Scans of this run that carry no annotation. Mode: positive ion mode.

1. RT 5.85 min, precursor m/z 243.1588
93.065  15
94.972  8
149.137  16
159.093  15
161.129  10
183.136  10
187.113  12
207.104  12
243.160  100

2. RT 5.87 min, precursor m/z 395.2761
98.961  4
113.058  6
189.093  5
224.130  4
231.097  4
245.192  4
287.171  4
314.189  4
329.204  4
337.104  4
349.212  5
393.079  6
393.261  20
395.274  100

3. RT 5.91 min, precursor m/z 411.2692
169.021  7
169.048  16
170.054  7
183.057  8
183.186  8
188.035  7
241.114  8
263.081  8
295.117  16
295.148  15
321.110  7
409.144  8
409.272  7
411.270  100

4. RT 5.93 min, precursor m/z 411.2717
125.061  3
169.045  27
183.067  8
211.094  3
225.111  4
226.126  3
241.107  21
255.097  3
255.125  10
263.242  3
269.144  4
281.137  13
295.145  4
411.271  100

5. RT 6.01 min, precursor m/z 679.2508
281.135  2
305.158  3
337.035  3
337.104  98
338.105  25
339.100  3
363.221  3
365.047  2
365.137  100
366.138  17
371.206  3
411.275  9
661.406  2
677.412  7

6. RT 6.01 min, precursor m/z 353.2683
95.088  7
167.103  6
167.148  5
169.158  11
183.137  36
184.139  5
233.213  5
251.080  7
251.237  20
279.242  6
308.297  8
336.292  5
351.218  13
353.269  100

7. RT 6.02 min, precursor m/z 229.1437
105.038  8
109.083  6
109.102  8
155.080  5
173.120  4
174.122  5
201.169  5
213.103  8
229.143  100

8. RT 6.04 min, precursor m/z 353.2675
93.077  4
135.079  4
153.089  4
153.115  4
163.115  4
167.107  5
167.141  5
233.226  9
263.241  6
279.211  11
279.237  11
340.192  4
351.155  4
353.267  100

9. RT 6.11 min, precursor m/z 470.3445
105.020  4
129.068  4
157.086  5
163.070  5
183.136  4
186.097  4
189.062  4
191.113  4
193.051  4
233.156  4
243.165  4
251.158  5
387.276  4
470.345  100

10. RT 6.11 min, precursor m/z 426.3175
83.059  100
95.087  26
133.109  22
163.075  42
179.139  19
278.212  30
294.194  24
296.188  25
368.192  20
406.247  30
406.272  23
407.281  20
408.304  20
409.247  19

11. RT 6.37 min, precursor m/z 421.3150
98.981  6
121.061  8
140.085  6
163.113  6
199.134  6
227.202  100
228.203  9
238.145  7
245.183  6
255.067  7
264.120  8
307.299  6
378.029  6
419.265  14

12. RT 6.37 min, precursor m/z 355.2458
155.103  19
163.071  31
202.153  16
204.131  22
233.229  21
245.208  19
245.227  22
247.083  36
263.237  28
264.231  30
279.233  58
297.216  19
353.193  17
355.241  100

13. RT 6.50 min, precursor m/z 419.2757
105.034  7
134.087  3
163.075  100
164.072  9
169.016  4
175.150  3
185.094  3
227.195  5
233.033  4
239.124  3
298.170  4
301.137  5
417.244  4
419.274  73

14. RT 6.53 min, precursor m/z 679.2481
337.101  47
338.107  8
365.134  100
366.139  22
367.143  5
677.421  2

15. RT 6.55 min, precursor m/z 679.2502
337.105  49
338.101  9
339.107  2
353.203  2
365.136  100
366.135  17
367.146  3
676.454  2
677.384  2
677.431  2

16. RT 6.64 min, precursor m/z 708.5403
102.055  3
130.052  13
148.062  24
265.257  4
365.136  52
366.140  10
367.136  2
394.296  4
412.305  100
413.241  3
413.309  24
414.296  3
706.409  3
706.461  2

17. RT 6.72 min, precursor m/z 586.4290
96.092  3
121.065  6
165.088  3
189.040  3
228.164  5
246.174  4
255.236  15
283.267  4
299.248  3
340.326  4
400.264  4
583.347  4
584.446  3
586.425  100

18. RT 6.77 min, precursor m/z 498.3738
93.074  13
122.102  11
125.096  12
169.139  11
180.992  12
215.136  27
233.157  15
255.236  40
258.987  14
359.190  12
423.265  23
478.370  13
479.346  16
498.371  100

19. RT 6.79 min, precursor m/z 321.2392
85.067  6
95.049  5
98.981  32
109.098  6
125.096  8
193.113  5
207.176  6
211.108  8
245.226  4
263.240  6
284.209  5
303.178  4
303.214  6
321.235  100

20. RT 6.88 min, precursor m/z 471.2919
125.063  7
171.088  8
173.115  6
177.090  6
261.112  9
279.230  6
301.264  8
435.345  7
453.315  11
454.309  8
468.195  6
469.313  9
469.342  6
471.291  100

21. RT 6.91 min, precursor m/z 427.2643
167.068  5
171.101  4
179.070  15
207.064  23
208.061  5
225.081  12
251.129  6
281.096  6
281.134  26
297.105  5
299.151  5
355.214  19
356.213  4
427.261  100

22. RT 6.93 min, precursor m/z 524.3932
112.027  21
169.120  18
185.077  18
227.159  27
227.192  32
228.153  19
248.999  23
255.229  100
256.222  29
259.176  17
345.224  17
505.321  22
507.364  39
521.347  31

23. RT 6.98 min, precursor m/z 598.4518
133.085  3
177.114  3
227.195  9
255.231  100
256.229  16
301.148  4
537.389  7
538.381  3
539.395  3
581.425  11
582.426  4
595.352  3
596.388  4
598.447  47

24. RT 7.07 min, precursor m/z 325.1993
95.047  3
95.085  3
96.092  4
98.982  4
107.050  5
123.064  3
135.114  4
179.169  3
199.136  3
247.229  3
281.115  3
289.243  3
307.213  3
325.198  100

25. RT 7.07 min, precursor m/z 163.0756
105.032  33
163.076  100

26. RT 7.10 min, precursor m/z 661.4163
98.986  29
149.062  19
313.271  35
337.085  27
337.113  61
337.225  16
351.271  22
365.133  39
366.146  21
451.265  100
503.283  23
519.284  33
658.399  16
659.416  24

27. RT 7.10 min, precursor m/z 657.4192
226.207  50
227.201  56
239.130  67
305.197  49
325.195  64
339.118  72
347.251  48
351.230  56
365.145  100
451.237  74
503.263  52
642.410  55
654.477  62
655.480  52

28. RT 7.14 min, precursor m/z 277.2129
105.076  17
137.127  14
149.027  12
153.163  11
175.112  19
187.155  17
192.084  20
234.131  7
237.180  8
253.162  12
259.193  12
260.211  19
277.209  100

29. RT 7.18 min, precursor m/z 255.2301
81.069  26
95.085  20
97.054  19
97.088  18
111.083  21
115.072  19
125.090  19
127.154  19
153.126  53
163.055  19
164.143  20
195.204  21
219.213  98
237.215  100

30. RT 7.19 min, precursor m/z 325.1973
98.956  6
98.987  6
121.097  5
125.100  4
135.114  5
187.110  5
189.169  4
235.074  6
265.233  7
268.129  4
269.126  6
307.213  4
323.186  6
325.195  100

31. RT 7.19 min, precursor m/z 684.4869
98.985  21
171.137  24
211.109  4
239.138  4
337.100  9
351.264  16
352.263  4
353.265  100
354.203  2
354.266  18
355.274  3
684.484  13

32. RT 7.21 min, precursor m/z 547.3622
98.066  5
178.132  4
233.077  7
319.192  5
319.225  12
337.053  5
337.095  18
338.077  5
338.111  5
375.226  5
375.253  7
545.360  10
545.402  6
547.354  100

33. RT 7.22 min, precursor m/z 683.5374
98.985  38
163.116  20
171.085  21
171.135  25
227.200  21
269.246  18
337.102  100
338.103  22
351.267  30
353.276  25
365.130  78
366.140  63
367.139  27
681.490  36

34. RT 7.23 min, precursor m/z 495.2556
113.086  3
163.096  3
211.087  5
223.075  6
255.235  5
326.240  3
383.123  12
439.100  4
439.196  37
440.198  3
441.194  4
492.372  4
493.326  4
495.254  100

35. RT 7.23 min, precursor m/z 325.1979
98.996  4
100.087  5
134.858  5
151.117  4
181.155  4
210.122  5
269.095  4
269.146  6
282.259  4
283.027  6
283.261  5
296.225  5
323.171  4
325.194  100

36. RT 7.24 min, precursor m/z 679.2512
133.080  3
211.113  2
233.075  3
257.101  2
291.121  3
307.263  11
321.239  3
337.103  54
338.108  11
365.134  100
365.190  3
366.136  19
440.346  3
677.472  24

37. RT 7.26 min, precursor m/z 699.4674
98.986  62
182.083  19
227.206  17
239.146  24
277.216  21
310.310  62
311.325  18
339.289  17
343.239  17
351.265  100
352.267  21
365.141  18
680.493  19
680.529  35

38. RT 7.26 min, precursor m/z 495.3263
91.054  25
123.049  25
193.130  30
215.187  25
218.931  28
252.220  27
253.140  26
254.246  28
255.231  38
255.253  34
281.193  28
439.203  26
493.344  88
495.323  100

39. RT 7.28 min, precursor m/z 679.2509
275.203  3
307.257  3
310.309  7
333.233  4
337.018  3
337.103  40
338.109  11
351.269  6
365.136  100
366.135  20
367.141  4
677.386  3
677.435  4
677.490  5

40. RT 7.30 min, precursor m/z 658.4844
145.058  2
227.204  2
228.204  2
239.136  2
273.248  2
312.313  2
326.211  2
349.174  2
353.256  2
365.134  3
655.359  3
655.432  3
656.427  2
658.485  100

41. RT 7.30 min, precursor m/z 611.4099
133.085  14
227.199  32
261.115  13
267.158  19
279.237  13
302.161  13
309.247  14
310.306  41
311.316  38
365.127  13
592.478  56
608.381  14
609.362  22
611.410  100

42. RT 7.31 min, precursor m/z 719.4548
324.160  4
365.138  29
366.131  7
419.178  4
423.239  4
455.163  4
499.191  4
701.438  4
716.492  9
716.556  4
717.419  6
717.461  6
717.538  6
719.456  100

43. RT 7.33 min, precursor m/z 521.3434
207.096  7
209.080  7
211.091  26
212.112  4
225.114  6
230.135  4
243.138  5
245.115  4
311.259  9
487.386  4
505.378  6
519.318  8
519.383  5
521.341  100

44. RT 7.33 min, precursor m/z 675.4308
307.261  2
313.275  2
319.205  4
319.227  5
321.231  2
323.227  2
337.099  5
351.261  2
365.135  13
366.153  2
672.421  2
673.412  3
673.448  3
675.429  100

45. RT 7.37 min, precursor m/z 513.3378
95.088  1
177.114  1
193.121  1
215.130  2
233.048  1
233.073  1
241.119  1
283.265  3
369.224  1
494.359  1
495.366  1
511.296  1
511.363  1
513.341  100

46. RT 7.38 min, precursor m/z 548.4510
233.067  6
279.236  7
282.191  6
283.261  7
310.235  7
310.309  100
311.270  8
311.302  13
311.328  13
312.303  8
337.108  56
338.106  7
416.174  6
546.331  7

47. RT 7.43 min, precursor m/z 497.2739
107.065  19
111.120  16
125.064  17
189.107  17
211.136  15
217.103  19
227.114  23
261.116  20
295.219  16
441.213  26
481.336  20
495.264  24
495.339  24
497.280  100

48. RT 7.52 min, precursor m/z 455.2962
109.098  10
143.070  5
149.055  6
158.071  6
169.012  9
170.203  6
197.007  20
221.236  7
246.174  6
253.058  6
281.138  5
326.274  7
328.140  7
455.298  100

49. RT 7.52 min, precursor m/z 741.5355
133.093  11
177.116  8
245.138  7
283.264  100
284.265  19
286.247  8
401.215  7
415.333  8
675.472  21
676.467  21
738.473  12
739.384  11
739.464  9
739.519  8

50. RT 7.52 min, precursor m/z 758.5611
147.050  8
158.084  8
182.098  8
218.140  9
275.207  8
283.260  100
284.267  21
413.185  8
445.239  12
446.228  9
507.373  10
697.531  10
749.901  8
756.532  14

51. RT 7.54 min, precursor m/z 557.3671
163.114  11
209.114  8
227.129  10
257.138  10
265.140  10
275.144  31
283.152  25
313.273  7
339.289  23
340.293  13
521.394  6
539.382  36
540.392  10
557.367  100

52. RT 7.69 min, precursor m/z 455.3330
100.081  10
125.099  12
169.008  10
170.145  10
170.154  12
199.089  14
226.230  14
227.135  9
227.211  21
293.999  9
299.258  10
383.196  9
437.373  10
455.326  100

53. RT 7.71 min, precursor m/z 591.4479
133.082  2
177.114  3
221.142  2
262.998  2
309.197  2
309.277  100
310.276  18
311.284  3
588.414  4
589.291  3
589.327  2
589.378  6
589.409  4
591.448  12

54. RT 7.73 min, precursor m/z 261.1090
95.090  11
197.107  4
220.848  15
245.231  8
261.107  100

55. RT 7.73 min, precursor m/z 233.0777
125.082  12
155.148  14
233.077  100

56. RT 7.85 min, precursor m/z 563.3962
171.135  100
199.169  84
200.170  16
207.097  35
207.134  65
227.191  20
251.128  42
255.084  14
298.139  33
560.316  23
560.363  21
560.868  17
561.375  23
561.471  22

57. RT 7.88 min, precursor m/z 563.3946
109.097  48
143.104  100
161.092  43
171.143  38
207.134  93
227.206  77
249.145  36
251.132  54
267.146  37
283.258  54
298.127  65
311.311  48
560.350  44
561.360  61

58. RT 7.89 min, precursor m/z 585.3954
174.098  47
204.096  42
227.128  81
245.136  76
267.244  47
299.148  49
340.294  59
411.205  42
441.198  69
564.397  50
565.405  100
582.454  52
583.337  53
583.394  49

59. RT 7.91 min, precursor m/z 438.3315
98.984  100
111.074  5
163.116  4
183.140  6
239.110  7
239.142  18
240.146  11
254.211  5
283.171  5
379.304  16
380.298  5
419.318  6
436.337  6
436.411  5

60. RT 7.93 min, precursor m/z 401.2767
137.060  4
173.126  4
174.099  4
219.788  4
247.247  4
261.077  3
262.132  4
297.278  4
317.196  3
381.778  3
384.352  4
399.297  10
399.315  11
401.278  100

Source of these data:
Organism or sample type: Homo sapiens
Acquired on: maXis
Preparation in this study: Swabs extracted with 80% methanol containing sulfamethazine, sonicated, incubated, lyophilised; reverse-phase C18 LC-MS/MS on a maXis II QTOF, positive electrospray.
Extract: 80% methanol
Treatment: decomposition of donor body outdoors
Method: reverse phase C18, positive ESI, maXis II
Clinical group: deceased
Material: skin swab
Data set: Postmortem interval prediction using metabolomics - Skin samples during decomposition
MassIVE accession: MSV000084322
